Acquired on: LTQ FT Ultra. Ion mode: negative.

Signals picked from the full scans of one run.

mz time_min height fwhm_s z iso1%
503.105 7.65 2.7e3 181 - -
556.140 7.65 2.5e3 16 - -
395.062 7.68 4.0e3 40 - -
491.131 7.68 3.7e3 164 - -
461.131 7.68 3.6e3 113 - -
581.115 7.68 3.6e3 20 - -
339.072 7.68 3.3e3 70 - -
477.116 7.68 3.2e3 152 - -
521.094 7.68 3.2e3 25 - -
355.067 7.71 3.2e3 89 - -
511.157 7.71 2.9e3 55 - -
315.109 7.71 2.7e3 16 - -
535.158 7.71 2.5e3 68 - -
502.129 7.71 2.1e3 14 - -
430.108 7.74 3.7e3 126 - -
405.131 7.74 3.4e3 34 - -
313.130 7.74 2.8e3 22 - -
508.110 7.74 2.7e3 31 - -
379.115 7.74 2.4e3 20 - -
503.141 7.77 5.6e3 119 - -
431.083 7.77 2.9e3 27 - -
451.173 7.77 2.8e3 32 - -
643.189 7.77 2.7e3 42 - -
468.152 7.80 6.1e3 22 - -
553.120 7.80 5.8e3 196 - -
449.121 7.80 5.6e3 216 - -
493.147 7.80 4.6e3 158 - -
484.110 7.80 3.5e3 187 - -
505.147 7.80 3.4e3 105 - -
483.078 7.83 5.3e3 238 - -
509.142 7.83 4.4e3 103 - -
475.110 7.83 3.8e3 60 - -
627.157 7.83 3.5e3 69 - -
559.131 7.83 3.4e3 38 - -
625.141 7.83 3.3e3 14 - -
506.131 7.83 3.3e3 20 - -
519.163 7.83 3.3e3 22 - -
523.121 7.83 2.9e3 27 - -
422.110 7.86 5.4e3 160 - -
486.134 7.86 5.2e3 115 - -
458.139 7.86 5.2e3 161 - -
496.147 7.86 5.0e3 195 - -
498.126 7.86 4.1e3 142 - -
484.147 7.86 4.1e3 145 - -
453.152 7.86 4.0e3 157 - -
540.136 7.86 3.4e3 36 - -
533.130 7.86 3.1e3 12 - -
420.142 7.86 3.0e3 16 - -
537.137 7.86 2.9e3 16 - -
641.210 7.86 2.7e3 25 - -
522.162 7.86 2.6e3 51 - -
398.146 7.86 2.5e3 20 - -
464.120 7.89 5.6e3 142 - -
613.142 7.89 5.2e3 36 - -
531.136 7.89 4.6e3 109 - -
682.429 7.89 4.6e3 20 - -
407.146 7.89 4.4e3 105 - -
465.116 7.89 4.3e3 167 - -
495.162 7.89 3.9e3 54 - -
401.073 7.89 3.8e3 133 - -
524.149 7.89 3.8e3 9 - -
639.157 7.89 3.5e3 38 - -
434.110 7.89 3.3e3 104 - -
351.120 7.89 3.0e3 32 - -
565.193 7.89 2.9e3 29 - -
601.141 7.89 2.8e3 41 - -
447.115 7.89 2.8e3 43 - -
213.251 7.89 2.5e3 36 - -
213.253 7.89 2.4e3 14 - -
452.092 7.89 2.3e3 12 - -
213.239 7.89 2.1e3 16 - -
426.105 7.92 6.2e3 148 - -
421.078 7.92 6.0e3 164 - -
396.130 7.92 5.6e3 174 - -
373.114 7.92 5.4e3 139 - -
495.126 7.92 4.5e3 97 - -
480.123 7.92 4.4e3 38 - -
456.115 7.92 4.2e3 154 - -
512.113 7.92 4.2e3 20 - -
500.113 7.92 3.0e3 16 - -
461.157 7.92 3.0e3 34 - -
464.157 7.92 3.0e3 45 - -
599.126 7.92 2.8e3 101 - -
539.214 7.92 2.7e3 12 - -
329.088 7.95 4.7e3 32 - -
309.098 7.95 4.5e3 70 - -
507.162 7.95 4.2e3 104 - -
416.128 7.95 3.5e3 96 - -
405.083 7.95 2.4e3 32 - -
472.118 7.98 4.2e3 103 - -
419.099 7.98 3.9e3 40 - -
466.108 7.98 3.5e3 48 - -
311.078 7.98 3.5e3 36 - -
501.198 7.98 2.8e3 11 - -
381.131 7.98 2.5e3 29 - -
655.189 7.98 2.2e3 11 - -
359.099 8.01 5.5e3 95 - -
426.141 8.01 5.3e3 185 - -
512.141 8.01 4.2e3 154 - -
429.068 8.01 3.2e3 12 - -
